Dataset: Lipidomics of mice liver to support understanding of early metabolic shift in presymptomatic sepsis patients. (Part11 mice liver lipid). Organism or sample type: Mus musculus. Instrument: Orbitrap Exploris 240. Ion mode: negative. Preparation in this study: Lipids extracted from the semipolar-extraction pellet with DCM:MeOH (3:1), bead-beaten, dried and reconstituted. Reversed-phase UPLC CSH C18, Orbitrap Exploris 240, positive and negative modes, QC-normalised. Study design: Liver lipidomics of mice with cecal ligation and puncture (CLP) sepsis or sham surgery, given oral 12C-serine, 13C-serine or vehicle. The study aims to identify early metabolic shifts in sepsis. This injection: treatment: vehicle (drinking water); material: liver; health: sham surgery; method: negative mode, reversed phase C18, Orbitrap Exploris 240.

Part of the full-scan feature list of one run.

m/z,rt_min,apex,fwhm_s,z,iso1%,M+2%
803.196,7.31,1.6e6,10,1,76,60
830.494,7.33,1.9e6,12,1,58,15
932.104,7.45,3.8e6,3,1,78,73
903.152,7.45,2.6e6,5,1,83,58
896.186,7.45,1.9e6,6,1,73,69
852.575,7.48,1.7e7,10,1,51,16
947.181,7.48,6.0e6,7,1,80,72
869.165,7.48,5.8e6,6,1,84,100
810.528,7.49,3.0e6,8,-,-,-
743.139,7.51,2.2e8,8,1,71,59
788.523,7.51,2.1e7,9,1,53,14
833.189,7.51,1.7e7,7,1,81,66
815.178,7.51,4.8e6,7,-,-,-
202.079,7.51,4.2e6,12,1,12,-
789.144,7.52,1.4e7,8,1,67,59
816.178,7.52,4.1e6,7,-,-,-
811.531,7.52,1.6e6,7,-,-,-
817.156,7.53,1.3e7,6,1,80,69
727.108,7.53,7.6e6,6,1,61,48
803.196,7.55,1.3e7,7,1,67,59
802.560,7.59,1.1e8,10,1,48,13
870.547,7.61,4.2e6,12,-,-,-
593.122,7.61,2.5e6,8,1,57,-
757.191,7.61,1.7e6,7,-,-,-
667.141,7.62,6.8e7,7,1,64,50
595.101,7.62,2.9e7,7,1,55,41
713.146,7.62,8.8e6,7,1,64,50
505.051,7.62,1.7e6,7,1,44,28
932.517,7.63,2.2e6,13,1,54,21
871.551,7.64,2.2e6,12,1,30,-
793.169,7.66,1.7e6,8,1,66,93
873.157,7.67,3.6e6,6,1,76,60
902.113,7.68,2.2e6,6,1,75,68
206.973,7.73,5.6e6,21,1,6,2
843.167,7.77,1.5e6,7,1,75,55
896.563,7.78,1.9e6,14,1,51,-
828.575,7.81,2.6e7,12,1,51,15
743.139,7.82,1.2e7,8,1,69,57
833.189,7.82,4.0e6,7,1,76,68
567.088,7.82,3.8e6,7,1,52,36
521.082,7.82,2.2e6,7,1,46,33
893.155,7.82,1.7e6,8,1,86,69
879.194,7.83,2.8e6,8,1,78,64
738.508,7.84,4.1e7,9,1,47,12
868.465,7.84,1.6e6,10,1,49,15
806.495,7.86,2.6e6,10,1,47,13
1040.122,7.94,3.4e6,4,1,83,108
1050.153,7.94,3.3e6,4,1,86,78
1032.091,7.94,2.2e6,14,1,71,56
1021.197,7.96,1.6e7,13,1,89,-
1025.195,7.96,3.9e6,13,1,48,15
1020.223,7.99,1.8e6,10,-,-,-
1023.196,8.00,1.3e7,13,1,57,-
977.230,8.00,2.4e6,9,1,85,80
941.205,8.01,1.2e7,10,1,83,105
968.224,8.01,4.6e6,9,1,84,78
241.056,8.01,4.3e6,8,-,-,-
298.046,8.01,1.7e6,8,-,-,-
951.234,8.02,1.6e8,8,1,89,81
313.078,8.02,5.9e7,8,1,23,14
239.060,8.02,4.0e7,8,-,-,-
223.028,8.02,2.6e7,8,-,-,-
297.047,8.02,7.7e6,8,-,-,-
240.059,8.02,5.1e6,8,1,10,10
1019.222,8.02,2.2e6,10,-,-,-
387.097,8.03,7.0e6,9,1,30,-
461.116,8.03,4.2e6,8,1,41,25
202.079,8.03,3.8e6,17,1,14,-
224.027,8.03,3.3e6,8,1,9,-
225.025,8.03,2.6e6,8,-,-,-
507.121,8.03,2.1e6,8,1,45,30
1052.151,8.03,2.0e6,10,-,-,-
579.070,8.03,1.6e6,8,1,50,33
832.510,8.05,3.0e6,10,1,53,16
894.482,8.05,1.9e6,10,1,59,-
764.523,8.08,4.1e7,10,1,47,12
887.565,8.08,1.7e6,8,1,57,-
797.603,8.12,2.2e6,9,1,52,17
833.189,8.13,1.9e7,10,1,78,67
815.178,8.13,5.1e6,9,1,71,64
743.139,8.14,1.9e8,9,1,70,58
789.144,8.14,1.6e7,8,1,76,56
869.165,8.14,8.3e6,10,1,85,98
896.186,8.14,2.3e6,10,1,84,77
903.152,8.17,3.8e6,8,1,73,61
932.105,8.17,2.2e6,7,1,83,60
852.575,8.17,1.8e6,16,1,64,-
714.508,8.18,1.6e7,8,1,45,11
947.181,8.18,9.0e6,10,1,83,74
567.088,8.18,7.7e6,8,1,49,34
521.082,8.19,3.7e6,8,1,46,32
879.194,8.19,1.7e6,7,1,73,63
828.576,8.20,1.7e7,10,1,54,15
896.562,8.20,1.6e6,10,1,48,19
667.141,8.23,6.5e6,8,1,66,48
874.160,8.25,1.8e6,15,1,65,32
746.512,8.26,1.7e6,9,1,49,13
740.523,8.42,1.5e7,11,1,46,12
854.591,8.45,2.9e6,14,1,53,15
764.523,8.66,1.8e6,15,1,49,-
816.576,8.78,1.5e6,11,1,50,14
722.513,8.93,3.4e6,10,1,45,11
1085.128,8.94,2.8e6,12,1,103,105
878.591,9.01,1.7e7,10,1,56,16
946.578,9.01,2.0e6,10,1,52,18
817.158,9.02,9.4e6,8,1,80,65
727.107,9.02,4.0e6,8,1,70,53
907.207,9.02,2.4e6,8,1,83,86
1027.160,9.02,1.9e6,10,1,55,35
1025.156,9.02,1.5e6,10,-,-,-
1021.199,9.04,2.1e6,12,1,83,77
1026.160,9.04,1.7e6,10,-,-,-
752.523,9.06,1.8e6,9,1,43,13
778.560,9.11,6.0e6,11,1,46,12
206.973,9.34,5.8e6,86,-,-,-
210.950,9.34,1.7e6,71,-,-,-
1086.129,9.39,2.2e6,10,-,-,-
1087.127,9.42,2.3e6,10,1,66,40
1085.128,9.42,2.3e6,10,-,-,-
873.566,9.42,2.0e6,15,-,-,-
804.576,9.43,5.3e7,12,1,48,13
934.533,9.46,2.1e6,15,-,-,-
817.157,9.47,1.5e7,10,1,79,66
727.108,9.47,5.9e6,11,1,67,53
872.563,9.47,4.3e6,14,-,-,-
907.207,9.49,4.4e6,11,1,92,80
961.212,9.51,6.6e6,10,1,79,67
1021.200,9.53,2.7e6,11,1,83,77
943.184,9.53,1.7e6,9,1,91,98
582.510,9.64,6.6e6,9,1,38,9
650.497,9.64,2.2e6,7,1,38,9
572.481,9.64,1.6e6,9,1,36,-
792.545,9.67,2.4e6,12,-,-,-
1085.128,9.67,2.4e6,9,1,102,96
854.591,9.68,2.8e7,12,1,54,16
790.539,9.71,1.7e7,11,1,52,-
922.578,9.72,2.3e6,13,1,55,-
830.591,9.74,5.9e6,18,1,52,16
803.105,9.79,8.8e6,13,1,77,68
880.607,9.82,1.6e6,12,1,54,17
743.139,10.05,1.5e6,10,1,66,53
830.591,10.10,3.8e7,12,1,52,15
893.155,10.10,8.1e6,10,1,82,73
803.105,10.10,2.7e6,10,1,76,69
960.549,10.10,1.9e6,13,1,48,17
965.195,10.11,1.3e7,9,1,92,85
875.145,10.11,5.2e6,8,1,84,72
898.578,10.11,3.6e6,13,1,53,-
1025.162,10.22,7.5e6,12,1,102,100
856.606,10.22,1.6e6,14,1,52,15
1116.139,10.35,3.4e6,5,1,75,50
1114.140,10.35,2.9e6,5,1,98,-
1124.172,10.35,2.2e6,6,1,88,-
1107.110,10.35,1.9e6,6,-,-,-
817.157,10.38,3.6e6,10,-,-,-
818.158,10.38,3.1e6,10,-,-,-
743.139,10.39,1.4e7,10,-,-,-
907.207,10.39,2.8e6,10,1,86,78
747.136,10.39,1.8e6,10,-,-,-
1085.128,10.39,1.6e6,10,1,96,97
744.139,10.43,1.0e7,10,-,-,-
745.138,10.43,8.5e6,9,1,45,-
896.496,10.43,2.7e6,14,1,59,18
819.156,10.43,2.5e6,10,1,62,-
766.539,10.44,6.4e7,12,1,48,13
1019.221,10.44,4.9e6,14,-,-,-
1051.249,10.44,1.8e6,14,-,-,-
1017.223,10.45,1.0e7,14,-,-,-
1031.248,10.45,7.0e6,10,-,-,-
834.526,10.45,5.0e6,14,1,51,15
1025.253,10.46,1.2e8,10,1,94,89
239.060,10.46,2.4e7,10,-,-,-
1015.224,10.46,8.2e6,14,-,-,-
1043.243,10.46,4.5e6,13,1,86,-
387.097,10.47,8.0e6,10,1,32,19
297.047,10.47,4.1e6,10,-,-,-
240.058,10.47,3.4e6,10,1,11,8
225.025,10.47,2.2e6,10,-,-,-
769.548,10.47,2.0e6,12,1,18,-
313.078,10.48,2.7e7,10,1,23,15
223.028,10.48,2.1e7,10,-,-,-
224.027,10.48,2.9e6,10,1,9,7
241.056,10.48,2.7e6,9,-,-,-
1126.172,10.48,2.1e6,3,1,62,29
202.079,10.49,3.4e6,12,1,14,-
1093.240,10.49,2.8e6,13,1,92,-
1032.247,10.49,2.7e6,10,1,37,15
1045.241,10.49,2.5e6,14,1,57,34
1016.225,10.50,8.3e6,14,-,-,-
1018.223,10.50,7.3e6,14,-,-,-
1042.242,10.50,4.6e6,13,-,-,-
1020.221,10.50,2.7e6,14,1,51,-
1052.250,10.50,1.6e6,13,-,-,-
1095.216,10.56,1.1e7,21,1,95,90
595.101,10.56,1.8e6,9,1,53,40
792.554,10.59,2.2e6,11,1,53,15
1104.111,10.61,1.5e6,17,1,91,-
1106.110,10.62,2.1e6,14,-,-,-
742.539,10.88,8.0e6,11,1,46,11
206.973,10.88,3.7e6,30,1,5,2
856.607,10.90,4.5e6,13,1,52,16
1025.162,11.14,1.8e6,23,1,99,95
743.139,11.38,1.9e6,11,1,70,57
1011.200,12.07,1.9e6,11,1,95,86
832.607,12.50,3.4e6,15,1,54,14
1035.231,12.51,5.2e6,12,1,87,75
1046.125,12.53,1.7e6,15,1,69,54
1011.200,12.71,3.4e6,12,1,90,88
1081.170,12.71,2.8e6,12,-,-,-
1003.170,12.71,2.0e6,12,1,74,-
1079.187,12.71,1.8e6,13,1,91,-
1001.172,12.71,1.7e6,12,1,93,-
1082.167,12.99,2.4e6,10,1,86,59
1003.170,13.05,1.8e6,9,1,75,50
1001.172,13.05,1.6e6,9,1,97,-
593.122,13.14,2.9e6,5,1,57,43
1125.268,13.17,2.1e6,5,-,-,-
1174.233,13.17,1.7e6,7,-,-,-
1100.429,13.17,1.5e6,4,1,92,-
1099.271,13.18,2.1e8,4,1,103,101
239.060,13.18,7.1e7,4,-,-,-
223.028,13.18,6.6e7,4,-,-,-
313.078,13.18,2.7e7,4,1,21,15
1091.241,13.18,2.0e7,5,1,73,53
1089.243,13.18,1.6e7,5,1,97,-
202.079,13.18,1.1e7,5,1,11,-
387.097,13.18,1.0e7,4,1,29,19
240.058,13.18,9.3e6,4,1,10,7
224.027,13.18,8.5e6,4,1,8,-
241.056,13.18,7.9e6,4,-,-,-
225.025,13.18,7.2e6,4,-,-,-
297.047,13.18,6.8e6,4,-,-,-
1116.264,13.18,4.7e6,4,1,112,-
858.622,13.18,2.7e6,5,1,55,-
1126.269,13.18,2.5e6,4,1,75,54
203.087,13.18,2.2e6,5,-,-,-
1071.167,13.19,1.0e7,5,1,104,92
1169.236,13.19,8.2e6,8,1,95,99
1115.210,13.19,7.6e6,5,1,75,80
1168.259,13.19,3.9e6,5,-,-,-
1167.257,13.19,3.0e6,5,-,-,-
937.109,13.19,1.5e6,3,1,35,-
965.195,13.20,5.1e7,4,1,86,83
1026.162,13.20,2.3e7,5,1,93,56
1025.161,13.20,2.1e7,5,-,-,-
875.145,13.20,1.9e7,4,1,81,73
803.105,13.20,4.5e6,4,1,81,60
744.555,13.20,1.6e6,6,1,56,-
893.155,13.21,3.9e6,8,1,80,79
1173.233,13.21,2.8e6,8,-,-,-
1085.220,13.21,1.8e6,3,1,100,71
1011.200,13.25,7.7e6,5,1,87,78
794.570,13.28,2.2e6,4,1,45,13
1161.218,13.28,1.7e6,4,1,108,96
1001.171,13.30,2.8e6,7,1,90,-
1004.170,13.30,2.2e6,5,1,65,35
1085.129,13.37,2.0e6,18,-,-,-
1088.149,13.39,1.7e6,5,1,83,78
1025.162,13.40,4.0e7,6,1,97,92
1141.148,13.40,3.2e6,5,1,80,65
936.112,13.40,1.6e6,5,-,-,-
937.110,13.40,1.5e6,5,1,38,32
1063.137,13.41,2.6e6,5,1,79,59
1139.154,13.41,2.6e6,6,1,106,-
1086.130,13.41,2.1e6,18,-,-,-
1061.138,13.41,2.0e6,5,1,102,-
935.113,13.41,1.5e6,6,-,-,-
951.234,13.43,7.7e6,4,1,83,79
1011.201,13.45,1.3e7,7,1,93,87
1081.179,13.48,6.0e6,6,1,86,68
1079.188,13.48,5.4e6,7,1,94,-
968.193,13.49,2.6e7,4,1,58,25
1003.170,13.49,7.7e6,6,1,64,43
1001.172,13.49,6.1e6,6,1,100,-
1030.193,13.49,2.5e6,5,1,65,33
1029.184,13.49,2.2e6,4,-,-,-
880.142,13.49,1.7e6,4,1,34,-
1024.177,13.49,1.6e6,9,-,-,-
941.205,13.53,6.0e6,3,1,89,107
743.139,13.53,2.4e6,4,1,69,-
951.234,13.54,4.6e7,4,1,88,80
1019.221,13.54,5.2e6,3,1,90,86
815.178,13.54,4.2e6,4,1,79,69
905.228,13.54,3.8e6,3,1,79,70
593.122,13.54,1.9e6,4,1,50,40
1110.251,13.56,2.9e6,3,1,79,47
1109.249,13.56,2.5e6,3,-,-,-
803.105,13.57,6.1e6,5,1,79,73
893.155,13.57,3.9e6,5,-,-,-
894.156,13.57,3.5e6,4,1,89,48
965.195,13.58,6.6e7,5,1,91,83
875.145,13.58,2.5e7,5,1,81,73
1011.200,13.59,1.8e7,3,1,91,84
925.662,13.59,2.3e6,6,1,59,20
857.675,13.60,1.6e7,5,1,53,16
1243.259,13.60,7.9e6,5,1,104,101
1173.290,13.61,2.2e8,3,1,111,-
223.028,13.61,8.3e7,4,-,-,-
239.060,13.61,7.5e7,4,-,-,-
313.078,13.61,3.9e7,4,1,21,15
1165.261,13.61,1.6e7,4,1,78,51
1163.264,13.61,1.3e7,4,1,90,-
202.079,13.61,1.3e7,4,1,11,-
240.058,13.61,1.1e7,3,1,6,-
224.027,13.61,9.8e6,4,1,8,6
297.047,13.61,8.8e6,4,1,22,16
225.025,13.61,7.9e6,3,-,-,-
241.056,13.61,7.2e6,4,-,-,-
387.097,13.61,5.8e6,3,1,30,25
1190.282,13.61,5.3e6,4,1,103,-
1241.277,13.61,4.5e6,4,1,107,-
203.087,13.61,3.2e6,5,-,-,-
1199.286,13.61,2.2e6,4,1,104,109
203.074,13.61,1.8e6,3,-,-,-
1174.118,13.61,1.6e6,3,1,70,-
831.659,13.62,8.8e6,5,1,54,13
1177.181,13.62,7.7e6,7,1,70,49
1176.183,13.62,6.1e6,8,-,-,-
1085.128,13.62,4.1e6,5,1,96,91
899.647,13.62,1.6e6,5,1,53,-
1115.212,13.63,2.0e7,8,1,109,-
815.178,13.63,1.1e7,3,-,-,-
743.139,13.63,1.0e7,3,1,69,52
816.179,13.63,9.4e6,3,1,81,38
1175.184,13.63,4.8e6,10,-,-,-
593.122,13.63,1.8e6,4,1,57,-
861.183,13.63,1.7e6,3,1,65,70
906.228,13.63,1.6e6,4,-,-,-
1025.161,13.64,1.3e7,8,1,101,90
1099.195,13.64,2.0e6,8,1,67,54
1097.202,13.64,1.5e6,8,1,86,-
1153.188,13.66,2.1e6,5,1,81,-
1229.205,13.67,2.5e6,5,1,113,-
1151.188,13.67,1.7e6,5,1,99,-
1161.227,13.68,1.8e6,8,1,82,-
1277.101,13.70,1.7e6,6,1,126,-
815.178,13.76,1.5e7,5,1,77,60
593.122,13.76,9.5e6,5,1,55,39
905.228,13.76,8.8e6,5,1,82,74
639.127,13.76,5.0e6,4,1,58,39
743.139,13.76,4.5e6,5,1,73,59
943.203,13.76,4.4e6,5,1,62,40
941.205,13.76,3.9e6,5,1,85,-
1019.221,13.76,3.4e6,5,1,89,88
968.225,13.76,2.1e6,5,1,87,87
1218.135,13.78,3.3e6,5,-,-,-
1220.133,13.78,2.5e6,10,1,65,36
664.588,13.81,3.6e6,4,1,45,12
654.560,13.81,1.7e6,3,1,53,34
965.195,13.84,1.0e7,3,1,94,90
875.145,13.84,3.4e6,3,1,67,68
1235.144,13.84,2.9e6,4,1,119,-
1093.220,13.84,2.3e6,4,1,70,53
1171.237,13.84,1.8e6,4,1,62,34
1091.221,13.84,1.7e6,4,1,90,-
854.672,13.84,1.6e6,4,1,58,23
680.575,13.88,2.2e6,3,1,61,40
690.604,13.89,5.8e6,4,1,45,12
664.588,13.92,3.4e6,4,1,47,-
1247.309,13.93,1.5e8,3,1,113,-
223.028,13.93,4.1e7,3,-,-,-
313.078,13.93,3.1e7,3,1,22,14
239.060,13.93,3.0e7,3,-,-,-
743.139,13.93,2.3e7,4,1,68,53
965.195,13.93,1.7e7,5,1,91,90
1055.245,13.93,1.6e7,4,1,92,90
1237.280,13.93,1.0e7,4,1,119,-
297.047,13.93,8.4e6,3,-,-,-
1317.280,13.93,5.4e6,5,1,96,93
224.027,13.93,5.4e6,3,1,8,-
875.145,13.93,4.4e6,4,1,82,71
240.058,13.93,3.4e6,4,1,14,-
1315.294,13.93,2.9e6,4,1,124,-
241.056,13.93,2.8e6,3,-,-,-
951.233,13.93,1.7e6,4,1,75,66
298.046,13.93,1.6e6,4,-,-,-
1273.306,13.93,1.6e6,4,1,105,92
1239.279,13.94,1.6e7,4,1,89,62
1025.161,13.94,1.3e7,4,1,96,90
202.079,13.94,8.4e6,4,1,14,-
1264.297,13.94,5.6e6,4,1,106,105
567.088,13.94,5.4e6,3,1,45,34
225.025,13.94,4.4e6,3,-,-,-
387.097,13.94,3.3e6,4,1,38,24
203.087,13.94,1.8e6,4,-,-,-
521.083,13.94,1.8e6,3,1,41,30
1115.212,13.95,2.5e7,5,1,106,101
1097.201,13.95,2.1e6,5,1,106,-
845.674,13.95,1.6e6,5,1,77,-
1204.174,13.96,2.3e6,5,1,83,78
1203.174,13.97,1.6e6,6,-,-,-
1277.101,13.98,1.7e6,5,1,117,-
1055.245,14.03,1.1e7,5,1,104,93
1085.128,14.03,4.6e6,8,1,100,103
461.116,14.03,3.5e6,4,1,39,22
1157.168,14.03,3.0e6,8,1,108,-
507.121,14.03,1.6e6,5,1,52,27
1169.237,14.04,2.2e6,6,1,101,109
1093.220,14.05,2.7e6,6,1,72,56
1091.222,14.05,2.1e6,6,1,103,-
